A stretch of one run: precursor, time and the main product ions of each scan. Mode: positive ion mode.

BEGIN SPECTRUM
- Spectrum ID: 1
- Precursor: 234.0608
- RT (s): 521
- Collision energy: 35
mass/charge,Abundance
83.9482,198
105.1400,176
114.0537,98
123.0865,71
137.9968,97
188.1740,596
188.9784,97
190.1322,99
198.1740,71
206.0979,147
211.2423,194
216.2419,1000
217.1704,533
225.2487,58
END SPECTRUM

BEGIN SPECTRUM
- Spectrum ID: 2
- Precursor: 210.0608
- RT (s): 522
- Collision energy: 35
mass/charge,Abundance
174.9444,57
192.9737,1000
END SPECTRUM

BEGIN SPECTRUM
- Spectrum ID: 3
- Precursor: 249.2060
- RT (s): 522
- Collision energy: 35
mass/charge,Abundance
86.0982,24
100.9358,69
115.0293,314
117.1164,157
173.0764,1000
174.9937,75
231.1512,110
END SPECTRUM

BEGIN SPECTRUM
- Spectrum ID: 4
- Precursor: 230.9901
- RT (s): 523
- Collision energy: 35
mass/charge,Abundance
115.9072,124
143.1797,200
161.1691,80
175.1638,223
199.1089,63
200.0889,143
213.1265,1000
214.2525,513
END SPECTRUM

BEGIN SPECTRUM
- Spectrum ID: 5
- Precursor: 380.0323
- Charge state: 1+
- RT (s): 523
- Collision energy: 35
mass/charge,Abundance
311.9336,1000
END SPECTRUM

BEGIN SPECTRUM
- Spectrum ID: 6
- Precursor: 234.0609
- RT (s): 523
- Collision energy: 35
mass/charge,Abundance
84.1077,40
129.1060,44
145.1082,52
169.0516,46
178.1293,45
180.1514,66
188.0656,281
189.1047,46
192.1013,119
193.0540,48
204.0257,45
205.9333,203
216.1407,1000
217.1494,227
END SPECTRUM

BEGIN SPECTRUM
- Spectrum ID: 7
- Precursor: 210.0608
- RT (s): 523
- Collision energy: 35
mass/charge,Abundance
175.0418,50
192.9147,1000
END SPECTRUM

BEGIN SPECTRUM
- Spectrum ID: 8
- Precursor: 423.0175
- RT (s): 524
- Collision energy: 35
mass/charge,Abundance
231.0357,25
249.1494,30
254.8307,24
294.0454,40
299.0629,25
300.9714,28
316.9489,132
327.0871,62
361.0635,127
362.9716,86
386.9828,27
405.0490,1000
END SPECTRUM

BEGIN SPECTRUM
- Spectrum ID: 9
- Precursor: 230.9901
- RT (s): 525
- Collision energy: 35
mass/charge,Abundance
72.0628,149
110.0096,68
142.9810,1000
144.1694,208
149.0549,430
185.0355,74
189.0285,68
194.0473,47
200.2049,405
203.1665,302
213.1434,788
214.2269,54
END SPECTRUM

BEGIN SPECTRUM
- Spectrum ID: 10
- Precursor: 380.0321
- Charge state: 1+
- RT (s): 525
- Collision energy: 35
mass/charge,Abundance
311.9180,1000
END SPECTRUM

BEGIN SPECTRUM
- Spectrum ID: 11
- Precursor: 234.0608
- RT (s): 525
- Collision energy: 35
mass/charge,Abundance
104.1407,145
105.0810,116
159.8204,78
169.1204,85
169.9616,100
171.1999,61
188.0046,245
190.1516,101
198.0159,269
206.1576,310
211.0505,70
216.0801,1000
217.0453,431
225.2739,74
END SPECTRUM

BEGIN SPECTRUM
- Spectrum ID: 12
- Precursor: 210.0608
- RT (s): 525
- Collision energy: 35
mass/charge,Abundance
175.0397,55
192.9728,1000
END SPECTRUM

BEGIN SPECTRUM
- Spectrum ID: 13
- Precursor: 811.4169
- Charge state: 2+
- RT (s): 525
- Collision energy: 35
mass/charge,Abundance
666.3642,173
679.8101,111
680.4450,561
723.1164,177
728.1078,83
736.4016,238
737.0760,1000
788.4922,236
793.1786,53
793.8423,82
1066.3975,79
1164.4253,66
1165.4747,195
1222.5691,100
END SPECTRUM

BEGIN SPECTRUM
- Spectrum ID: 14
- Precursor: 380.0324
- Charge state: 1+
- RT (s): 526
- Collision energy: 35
mass/charge,Abundance
311.9370,1000
END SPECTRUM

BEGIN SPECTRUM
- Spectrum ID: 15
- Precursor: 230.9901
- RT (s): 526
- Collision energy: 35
mass/charge,Abundance
141.1756,833
144.1605,253
146.8194,275
165.9925,227
166.9662,313
171.1953,289
187.0871,247
189.1707,197
195.0795,191
196.1294,174
203.0535,384
213.2189,1000
214.0918,491
215.1819,208
END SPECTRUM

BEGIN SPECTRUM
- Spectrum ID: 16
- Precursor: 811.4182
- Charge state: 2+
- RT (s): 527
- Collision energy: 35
mass/charge,Abundance
666.1907,142
680.3419,628
722.8878,134
728.5538,54
736.7794,1000
737.4591,311
788.4825,249
793.6204,90
802.0604,43
1066.4658,80
1164.5475,99
1165.5331,183
1166.4720,63
1222.5858,85
END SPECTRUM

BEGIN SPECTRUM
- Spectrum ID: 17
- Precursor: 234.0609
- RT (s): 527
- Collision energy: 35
mass/charge,Abundance
86.1062,66
113.1201,74
114.0464,65
119.1253,68
128.1496,88
138.0847,66
145.9375,112
180.1239,103
188.2211,208
204.1593,62
206.0657,269
215.1897,115
216.1108,1000
217.2140,392
END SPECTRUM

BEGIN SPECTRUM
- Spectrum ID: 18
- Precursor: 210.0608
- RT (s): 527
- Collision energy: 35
mass/charge,Abundance
174.9930,59
192.9734,1000
END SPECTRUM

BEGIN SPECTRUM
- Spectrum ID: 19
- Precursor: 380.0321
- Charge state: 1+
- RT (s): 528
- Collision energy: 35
mass/charge,Abundance
311.9207,1000
END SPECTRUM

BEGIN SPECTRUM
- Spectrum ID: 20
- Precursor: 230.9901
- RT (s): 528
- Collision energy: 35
mass/charge,Abundance
95.0204,466
99.0434,161
116.1436,214
124.1557,739
129.1478,276
143.0418,479
144.9908,135
146.0800,210
157.1025,398
169.0467,180
187.0615,101
195.0628,390
203.2237,654
213.1459,1000
END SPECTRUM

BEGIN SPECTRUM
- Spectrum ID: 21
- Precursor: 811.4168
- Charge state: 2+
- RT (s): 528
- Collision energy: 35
mass/charge,Abundance
666.2523,158
680.3870,643
723.0364,156
736.8004,1000
737.4655,405
788.5454,250
793.6443,115
802.0634,75
1065.6035,48
1066.5209,76
1164.5560,72
1165.5757,191
1166.5386,66
1222.5616,94
END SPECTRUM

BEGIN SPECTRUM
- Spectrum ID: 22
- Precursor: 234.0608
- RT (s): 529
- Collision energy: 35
mass/charge,Abundance
105.1097,82
145.1171,81
147.0980,62
160.1132,47
170.0717,47
188.1346,299
190.0470,46
194.1135,88
198.1343,98
206.1858,102
211.2685,102
216.0225,1000
217.0540,270
225.1437,122
END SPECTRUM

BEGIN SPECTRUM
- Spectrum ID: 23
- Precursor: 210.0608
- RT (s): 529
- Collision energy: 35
mass/charge,Abundance
175.0254,61
192.9310,1000
END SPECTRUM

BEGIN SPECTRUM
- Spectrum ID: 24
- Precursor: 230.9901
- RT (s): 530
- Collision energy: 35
mass/charge,Abundance
116.0343,186
120.0921,110
142.9885,335
146.9990,105
157.1603,223
158.9429,276
164.1394,181
185.1014,516
185.8423,730
199.1941,309
213.2123,856
214.1624,1000
215.0491,116
END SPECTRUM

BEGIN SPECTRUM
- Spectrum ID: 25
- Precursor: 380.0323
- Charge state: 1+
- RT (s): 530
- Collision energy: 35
mass/charge,Abundance
311.9227,1000
END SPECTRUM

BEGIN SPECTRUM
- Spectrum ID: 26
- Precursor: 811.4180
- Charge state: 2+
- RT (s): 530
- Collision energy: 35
mass/charge,Abundance
666.1396,118
680.2659,381
680.9421,141
722.9779,141
736.9396,1000
738.0317,49
788.2969,105
788.9047,69
793.5396,79
1066.4749,68
1164.5503,60
1165.5735,153
1166.5409,54
1222.4731,55
END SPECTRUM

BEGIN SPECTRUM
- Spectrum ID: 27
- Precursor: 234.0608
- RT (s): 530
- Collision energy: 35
mass/charge,Abundance
83.9317,43
88.0249,84
95.0733,38
103.9713,212
105.0652,66
113.1244,47
161.9248,64
180.1781,72
188.1140,242
189.8363,202
198.0409,158
206.1838,133
216.0462,1000
216.9635,278
END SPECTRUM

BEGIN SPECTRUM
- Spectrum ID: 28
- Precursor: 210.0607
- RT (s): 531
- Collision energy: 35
mass/charge,Abundance
175.0464,54
192.9257,1000
END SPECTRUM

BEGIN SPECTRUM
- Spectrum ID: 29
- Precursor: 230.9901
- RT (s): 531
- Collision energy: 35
mass/charge,Abundance
111.0261,52
127.0344,200
130.9753,56
132.9206,247
135.1302,219
157.1557,35
185.0248,127
187.0515,203
190.2012,120
199.0397,103
203.1436,160
213.1436,1000
214.2119,270
216.1557,202
END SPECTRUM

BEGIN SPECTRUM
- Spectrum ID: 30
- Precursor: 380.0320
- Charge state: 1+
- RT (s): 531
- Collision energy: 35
mass/charge,Abundance
311.9238,1000
END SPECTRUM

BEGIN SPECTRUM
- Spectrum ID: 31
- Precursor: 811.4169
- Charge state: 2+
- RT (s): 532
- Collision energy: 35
mass/charge,Abundance
666.1661,119
679.8687,126
680.5119,449
722.9025,102
727.9582,67
736.9092,1000
737.8719,94
788.3322,182
789.0925,85
793.6660,69
1164.6000,63
1165.5269,182
1166.4453,58
1222.5406,63
END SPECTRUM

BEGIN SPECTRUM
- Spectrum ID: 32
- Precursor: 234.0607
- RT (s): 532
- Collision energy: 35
mass/charge,Abundance
87.0369,80
114.1419,61
127.0832,59
146.0191,79
149.1463,70
170.9548,60
178.1112,57
188.1301,228
190.1691,54
193.1385,85
198.0528,82
204.0436,64
216.1871,1000
217.1660,349
END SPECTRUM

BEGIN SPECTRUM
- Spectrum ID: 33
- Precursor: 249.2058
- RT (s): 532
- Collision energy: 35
mass/charge,Abundance
86.0979,31
101.0016,70
115.0812,331
117.1491,177
133.1118,28
173.0890,1000
175.0977,97
187.0571,29
189.2075,27
203.1921,24
220.9242,43
231.0855,189
END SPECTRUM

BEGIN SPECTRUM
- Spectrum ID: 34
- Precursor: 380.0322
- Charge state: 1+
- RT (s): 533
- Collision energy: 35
mass/charge,Abundance
311.9240,1000
END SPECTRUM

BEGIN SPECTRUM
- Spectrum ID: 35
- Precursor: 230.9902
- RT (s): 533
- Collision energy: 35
mass/charge,Abundance
120.0180,54
140.8713,43
143.1387,201
145.9776,62
158.9698,146
184.2154,125
186.1102,458
187.1037,99
189.1645,112
195.2141,42
203.0495,70
213.0468,1000
214.2425,254
215.0797,83
END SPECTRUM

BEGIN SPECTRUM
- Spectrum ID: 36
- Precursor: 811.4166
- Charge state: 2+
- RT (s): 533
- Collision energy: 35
mass/charge,Abundance
666.3858,158
680.2113,412
680.9713,134
722.7415,120
723.4789,56
728.1212,57
736.3275,95
737.0292,1000
788.3190,129
793.9174,59
1066.5056,62
1164.4152,89
1165.4917,155
1222.5354,79
END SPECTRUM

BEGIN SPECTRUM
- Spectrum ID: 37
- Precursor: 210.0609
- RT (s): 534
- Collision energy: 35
mass/charge,Abundance
175.0148,58
192.8827,1000
END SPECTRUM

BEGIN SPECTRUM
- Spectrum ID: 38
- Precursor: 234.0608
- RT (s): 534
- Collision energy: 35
mass/charge,Abundance
88.0925,38
105.0928,62
122.1636,55
130.0329,92
167.9827,48
171.1205,46
189.9919,50
192.9692,62
198.1018,194
206.0732,252
211.2236,51
216.1364,1000
217.0589,159
225.2009,102
END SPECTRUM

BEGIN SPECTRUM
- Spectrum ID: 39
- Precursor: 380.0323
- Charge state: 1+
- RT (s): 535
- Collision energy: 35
mass/charge,Abundance
311.9653,1000
END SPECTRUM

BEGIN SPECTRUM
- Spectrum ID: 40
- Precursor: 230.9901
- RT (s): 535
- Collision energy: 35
mass/charge,Abundance
83.9854,72
85.0396,99
104.8802,131
131.0272,152
142.0751,398
142.9533,87
146.0012,69
161.0792,125
171.1939,72
175.1849,236
186.9627,393
199.1732,96
211.9277,345
213.0107,1000
END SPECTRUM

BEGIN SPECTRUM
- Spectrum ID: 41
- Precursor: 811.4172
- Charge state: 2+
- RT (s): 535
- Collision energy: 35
mass/charge,Abundance
666.5182,151
680.3135,577
681.0467,150
722.9638,173
736.7542,1000
737.4789,403
788.5972,241
793.6050,155
802.1884,54
1066.4388,95
1164.5491,88
1165.5181,224
1166.5685,64
1222.5173,80
END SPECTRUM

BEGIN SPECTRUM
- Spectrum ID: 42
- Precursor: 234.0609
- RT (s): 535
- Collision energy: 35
mass/charge,Abundance
87.0692,57
104.1271,181
113.9775,84
122.0689,87
151.0935,44
174.1476,95
175.9614,122
187.1155,115
189.8829,99
192.2000,104
206.0746,115
215.0947,155
216.1689,1000
217.2057,254
END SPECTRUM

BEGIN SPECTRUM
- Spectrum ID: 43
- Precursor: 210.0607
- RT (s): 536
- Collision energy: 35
mass/charge,Abundance
174.9951,56
192.9549,1000
END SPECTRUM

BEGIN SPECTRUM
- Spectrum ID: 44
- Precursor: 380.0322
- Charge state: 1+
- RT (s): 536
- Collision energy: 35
mass/charge,Abundance
311.9500,1000
END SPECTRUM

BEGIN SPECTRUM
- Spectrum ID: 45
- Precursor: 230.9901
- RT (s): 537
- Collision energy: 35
mass/charge,Abundance
130.9332,335
142.8220,235
147.1333,209
172.9569,133
183.9045,521
185.1961,802
187.0373,393
188.0961,466
199.1199,741
200.7927,354
208.2336,639
212.0494,1000
214.2053,366
217.1362,971
END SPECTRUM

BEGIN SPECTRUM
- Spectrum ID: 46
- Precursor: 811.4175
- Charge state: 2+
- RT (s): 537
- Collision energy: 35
mass/charge,Abundance
666.1263,113
666.9977,61
680.2991,367
681.0414,122
722.9331,107
727.9512,45
736.9600,1000
788.5587,203
794.1241,78
1066.4648,52
1164.5044,77
1165.5398,149
1166.5507,44
1222.5452,56
END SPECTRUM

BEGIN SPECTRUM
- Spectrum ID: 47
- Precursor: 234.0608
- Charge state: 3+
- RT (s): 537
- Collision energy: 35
mass/charge,Abundance
96.0611,81
104.0426,94
114.1002,80
169.0732,74
177.3380,77
188.1986,325
189.9206,174
192.1724,105
198.0254,207
202.4113,141
205.5474,133
206.2176,207
215.9581,1000
217.0458,278
END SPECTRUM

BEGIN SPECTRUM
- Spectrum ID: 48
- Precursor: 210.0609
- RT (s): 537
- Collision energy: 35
mass/charge,Abundance
174.9689,56
192.9414,1000
END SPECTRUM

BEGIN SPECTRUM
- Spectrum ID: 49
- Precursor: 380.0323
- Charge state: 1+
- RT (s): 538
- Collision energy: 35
mass/charge,Abundance
311.9222,1000
END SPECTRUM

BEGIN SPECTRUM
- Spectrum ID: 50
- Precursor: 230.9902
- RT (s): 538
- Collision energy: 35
mass/charge,Abundance
84.0973,130
96.1182,235
98.8831,79
115.9818,408
142.1223,203
158.9938,172
171.0362,262
185.9856,122
187.2032,155
189.2326,172
199.2250,501
213.1268,1000
213.9743,169
215.1205,103
END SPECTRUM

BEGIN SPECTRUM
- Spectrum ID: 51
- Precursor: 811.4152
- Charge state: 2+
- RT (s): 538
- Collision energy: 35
mass/charge,Abundance
666.1734,88
666.9675,43
680.4288,448
681.4139,41
722.9211,155
736.9616,1000
788.5134,155
793.6644,66
1065.4597,40
1066.4575,67
1164.5640,56
1165.4907,120
1166.5146,49
1222.4830,63
END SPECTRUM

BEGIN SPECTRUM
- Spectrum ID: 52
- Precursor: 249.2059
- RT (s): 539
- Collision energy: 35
mass/charge,Abundance
101.0320,87
114.9955,394
117.1060,153
173.0209,1000
175.0173,78
188.9736,34
193.1340,29
231.1116,134
END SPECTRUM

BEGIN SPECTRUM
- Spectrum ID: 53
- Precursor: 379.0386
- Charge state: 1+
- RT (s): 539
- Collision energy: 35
mass/charge,Abundance
309.9077,304
310.9305,1000
END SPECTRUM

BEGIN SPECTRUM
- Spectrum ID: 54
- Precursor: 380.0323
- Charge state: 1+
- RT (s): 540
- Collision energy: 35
mass/charge,Abundance
311.9523,1000
END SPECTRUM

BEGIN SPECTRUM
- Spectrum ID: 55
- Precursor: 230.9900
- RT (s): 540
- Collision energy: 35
mass/charge,Abundance
125.0482,101
161.0938,748
171.1307,101
175.2045,527
184.0574,424
185.0261,840
187.1817,869
189.1710,854
195.1904,208
197.2360,188
203.2280,435
212.0186,606
214.1183,1000
END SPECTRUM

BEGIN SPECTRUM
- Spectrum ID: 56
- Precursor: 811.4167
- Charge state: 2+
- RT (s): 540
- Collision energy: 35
mass/charge,Abundance
666.3557,107
680.3848,499
723.0797,88
736.9568,1000
788.4080,202
789.1578,52
793.5505,93
995.4556,29
1065.4380,37
1066.4872,70
1164.4930,72
1165.5254,148
1166.4771,47
1222.5457,51
END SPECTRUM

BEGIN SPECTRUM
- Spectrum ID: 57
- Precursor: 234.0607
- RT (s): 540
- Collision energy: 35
mass/charge,Abundance
87.0829,35
149.1274,74
160.0811,37
170.0622,42
180.0921,72
188.1755,195
189.2206,43
190.0620,114
192.1914,39
193.1439,80
198.0868,295
206.1171,202
216.0505,1000
217.2275,173
END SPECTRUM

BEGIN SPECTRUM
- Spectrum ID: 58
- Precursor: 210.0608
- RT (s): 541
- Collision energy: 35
mass/charge,Abundance
175.0542,66
192.9144,1000
END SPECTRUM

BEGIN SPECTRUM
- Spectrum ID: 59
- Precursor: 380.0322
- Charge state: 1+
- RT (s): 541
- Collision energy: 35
mass/charge,Abundance
311.9594,1000
END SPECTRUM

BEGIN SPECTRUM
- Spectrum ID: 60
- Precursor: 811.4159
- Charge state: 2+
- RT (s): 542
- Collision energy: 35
mass/charge,Abundance
666.3976,167
680.3919,546
722.9920,161
728.0683,78
736.7703,1000
737.4691,387
788.5228,273
793.4807,97
995.4258,46
1066.5015,77
1164.4719,77
1165.4941,187
1166.4792,54
1222.4187,96
END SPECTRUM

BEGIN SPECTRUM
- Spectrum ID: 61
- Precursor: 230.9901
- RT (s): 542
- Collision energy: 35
mass/charge,Abundance
127.0621,316
142.0241,214
174.1176,361
175.0657,534
184.0593,173
185.2063,792
187.1859,1000
189.1045,142
203.1940,341
212.1297,183
END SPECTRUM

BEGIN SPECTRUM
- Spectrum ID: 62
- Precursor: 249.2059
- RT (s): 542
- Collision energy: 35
mass/charge,Abundance
101.0218,77
114.9434,292
117.0883,117
133.0807,22
173.1248,1000
175.0289,76
230.9794,83
END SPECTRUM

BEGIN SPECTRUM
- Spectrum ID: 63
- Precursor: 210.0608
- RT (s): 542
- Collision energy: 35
mass/charge,Abundance
174.9763,67
192.9432,1000
END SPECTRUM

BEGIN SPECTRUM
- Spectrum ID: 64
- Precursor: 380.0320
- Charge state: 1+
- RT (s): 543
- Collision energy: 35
mass/charge,Abundance
311.9339,1000
END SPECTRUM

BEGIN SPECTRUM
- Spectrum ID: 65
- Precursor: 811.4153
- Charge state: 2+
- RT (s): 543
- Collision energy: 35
mass/charge,Abundance
666.2310,155
680.2270,458
680.9529,157
722.8467,131
728.0887,77
736.7651,1000
737.4615,296
788.4594,231
794.0369,98
1066.4270,66
1164.5098,83
1165.5361,205
1166.5264,48
1222.5859,82
END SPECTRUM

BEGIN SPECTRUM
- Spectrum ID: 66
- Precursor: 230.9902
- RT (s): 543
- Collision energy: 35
mass/charge,Abundance
107.9955,410
143.1427,824
157.1244,503
160.8390,287
165.0908,121
170.8130,348
174.9830,89
186.9563,356
194.2144,441
195.2098,362
199.2263,279
199.8326,805
203.0518,386
213.1859,1000
END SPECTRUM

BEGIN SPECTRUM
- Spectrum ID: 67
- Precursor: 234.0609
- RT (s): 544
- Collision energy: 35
mass/charge,Abundance
86.0963,51
109.0256,30
114.1003,28
119.0451,35
122.1343,32
149.1192,37
167.0222,27
170.1397,25
187.9447,77
190.0256,37
192.2400,50
198.0938,201
205.9453,73
216.1272,1000
END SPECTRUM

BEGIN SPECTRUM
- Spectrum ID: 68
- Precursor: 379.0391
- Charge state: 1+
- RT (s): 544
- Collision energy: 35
mass/charge,Abundance
309.9794,314
310.9616,1000
END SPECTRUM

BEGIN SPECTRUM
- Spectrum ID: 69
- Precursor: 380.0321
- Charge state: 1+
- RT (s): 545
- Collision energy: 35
mass/charge,Abundance
311.9376,1000
END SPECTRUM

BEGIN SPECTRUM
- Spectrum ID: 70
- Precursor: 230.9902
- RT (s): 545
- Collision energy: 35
mass/charge,Abundance
99.0032,207
103.1341,116
149.1116,976
159.2034,408
168.1296,254
170.9268,1000
179.1002,586
184.8715,475
187.0922,553
196.0797,343
199.2290,604
208.0406,174
212.2483,445
214.2694,181
END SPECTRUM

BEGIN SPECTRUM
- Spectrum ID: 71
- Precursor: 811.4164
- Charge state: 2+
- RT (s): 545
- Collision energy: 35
mass/charge,Abundance
666.2529,148
680.1910,537
680.9425,164
722.8074,153
736.7704,1000
737.4796,338
788.3243,202
788.9858,90
793.4113,70
794.0300,76
1066.4198,82
1164.5420,91
1165.5256,202
1222.4742,96
END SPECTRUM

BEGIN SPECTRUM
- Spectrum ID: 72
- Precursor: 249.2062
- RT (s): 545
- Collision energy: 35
mass/charge,Abundance
101.0534,69
115.0684,342
117.0526,127
173.0826,1000
175.0553,66
189.2199,39
193.1171,22
203.1277,26
207.0856,23
231.1663,101
END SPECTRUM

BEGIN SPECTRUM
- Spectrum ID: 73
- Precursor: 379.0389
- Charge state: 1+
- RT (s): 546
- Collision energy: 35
mass/charge,Abundance
310.0652,442
310.9474,1000
END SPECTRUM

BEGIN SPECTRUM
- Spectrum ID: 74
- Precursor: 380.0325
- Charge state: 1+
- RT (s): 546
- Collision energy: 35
mass/charge,Abundance
311.9330,1000
END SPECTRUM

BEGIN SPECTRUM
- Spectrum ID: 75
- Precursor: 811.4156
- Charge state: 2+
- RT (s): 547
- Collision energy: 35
mass/charge,Abundance
666.2011,150
680.2093,463
681.0009,144
722.8192,160
728.0603,63
736.7371,1000
737.4648,310
788.2326,155
789.0247,90
794.0214,72
1066.4449,99
1164.4829,91
1165.4639,205
1222.5239,72
END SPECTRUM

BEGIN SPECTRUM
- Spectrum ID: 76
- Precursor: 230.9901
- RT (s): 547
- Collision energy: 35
mass/charge,Abundance
127.1709,97
133.1727,85
173.1569,61
184.8590,631
186.9245,375
187.8965,426
189.1565,61
190.1448,501
195.1413,238
212.0663,566
213.1762,1000
216.7489,270
END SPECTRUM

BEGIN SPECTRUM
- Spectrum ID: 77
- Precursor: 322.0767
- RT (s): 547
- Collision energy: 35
mass/charge,Abundance
130.0715,1000
176.0370,77
193.0965,203
258.0537,24
276.1179,36
285.9178,21
304.0137,44
END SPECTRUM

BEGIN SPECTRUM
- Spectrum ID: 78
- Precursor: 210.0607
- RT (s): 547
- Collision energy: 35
mass/charge,Abundance
175.0209,57
192.9651,1000
END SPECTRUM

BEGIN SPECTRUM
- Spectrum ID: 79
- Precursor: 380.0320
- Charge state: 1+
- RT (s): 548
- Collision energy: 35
mass/charge,Abundance
311.9248,1000
END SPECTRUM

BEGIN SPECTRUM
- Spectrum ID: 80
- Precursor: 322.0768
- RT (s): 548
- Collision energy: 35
mass/charge,Abundance
130.0578,1000
176.1021,53
193.1439,111
276.1251,22
304.0636,36
END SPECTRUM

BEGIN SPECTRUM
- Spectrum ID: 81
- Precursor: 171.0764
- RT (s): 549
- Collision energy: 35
mass/charge,Abundance
72.0544,835
86.0229,199
99.0976,535
100.0529,541
107.0889,64
109.0914,192
111.0158,64
125.0684,261
129.0865,245
139.1427,474
153.0750,1000
END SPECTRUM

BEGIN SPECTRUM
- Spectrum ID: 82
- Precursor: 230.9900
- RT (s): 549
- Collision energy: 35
mass/charge,Abundance
111.1428,43
129.0522,37
146.0621,108
147.1595,82
149.0897,83
163.0588,403
185.0524,97
187.0359,260
189.9726,510
207.8193,87
212.8247,1000
213.9876,157
END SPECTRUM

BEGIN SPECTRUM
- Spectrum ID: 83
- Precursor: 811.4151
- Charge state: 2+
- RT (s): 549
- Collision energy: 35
mass/charge,Abundance
666.3027,177
679.8140,160
680.5399,529
723.1252,117
728.2206,83
736.7829,1000
737.5616,314
788.5234,214
793.6707,97
1066.3844,74
1164.4736,102
1165.4309,175
1166.5172,92
1222.5220,72
END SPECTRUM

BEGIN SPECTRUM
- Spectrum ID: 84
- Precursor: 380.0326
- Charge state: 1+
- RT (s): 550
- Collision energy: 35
mass/charge,Abundance
311.9272,1000
END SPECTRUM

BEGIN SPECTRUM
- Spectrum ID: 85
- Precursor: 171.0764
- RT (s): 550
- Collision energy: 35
mass/charge,Abundance
82.9338,73
87.0947,167
107.0505,252
125.0703,290
126.9804,508
130.1367,346
139.0164,1000
END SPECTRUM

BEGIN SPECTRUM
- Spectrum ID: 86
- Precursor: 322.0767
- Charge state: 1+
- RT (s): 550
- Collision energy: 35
mass/charge,Abundance
130.1370,1000
175.9817,33
193.1660,63
304.0435,25
END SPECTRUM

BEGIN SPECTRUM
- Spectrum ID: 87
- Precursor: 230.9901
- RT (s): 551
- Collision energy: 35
mass/charge,Abundance
133.0742,333
160.1661,228
170.1233,112
171.0770,254
185.1238,143
186.9921,106
190.0266,1000
195.1907,143
198.8995,119
202.9765,166
207.9924,198
213.2127,621
215.2123,147
217.1004,147
END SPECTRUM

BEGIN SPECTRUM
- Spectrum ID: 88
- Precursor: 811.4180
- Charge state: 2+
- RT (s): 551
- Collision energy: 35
mass/charge,Abundance
666.2136,114
679.8956,134
680.5341,461
722.8286,100
728.1337,94
736.7656,1000
737.5079,356
788.5523,222
794.1534,63
1066.5154,65
1164.5183,85
1165.5476,174
1166.4952,61
1222.5121,73
END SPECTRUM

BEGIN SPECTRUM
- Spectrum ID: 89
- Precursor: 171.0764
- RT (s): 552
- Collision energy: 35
mass/charge,Abundance
72.0535,198
84.9766,36
87.0890,82
98.8741,46
100.0313,27
111.1026,58
115.0962,102
125.1595,32
127.1075,244
128.0666,31
153.1698,1000
155.9874,48
162.2084,127
END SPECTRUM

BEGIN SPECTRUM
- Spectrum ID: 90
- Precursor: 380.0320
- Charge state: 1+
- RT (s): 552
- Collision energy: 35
mass/charge,Abundance
311.8937,1000
END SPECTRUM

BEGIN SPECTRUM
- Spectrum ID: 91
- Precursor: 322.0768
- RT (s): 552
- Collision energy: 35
mass/charge,Abundance
130.0324,1000
176.1128,52
192.9820,70
304.0082,25
END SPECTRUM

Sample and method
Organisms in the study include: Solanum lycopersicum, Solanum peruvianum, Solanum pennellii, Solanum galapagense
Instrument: LTQ-FT (Thermo Fisher Scientific)
Sample: organism: Solanum pimpinellifolium; tissue: fruit; cultivar: LA1589
Data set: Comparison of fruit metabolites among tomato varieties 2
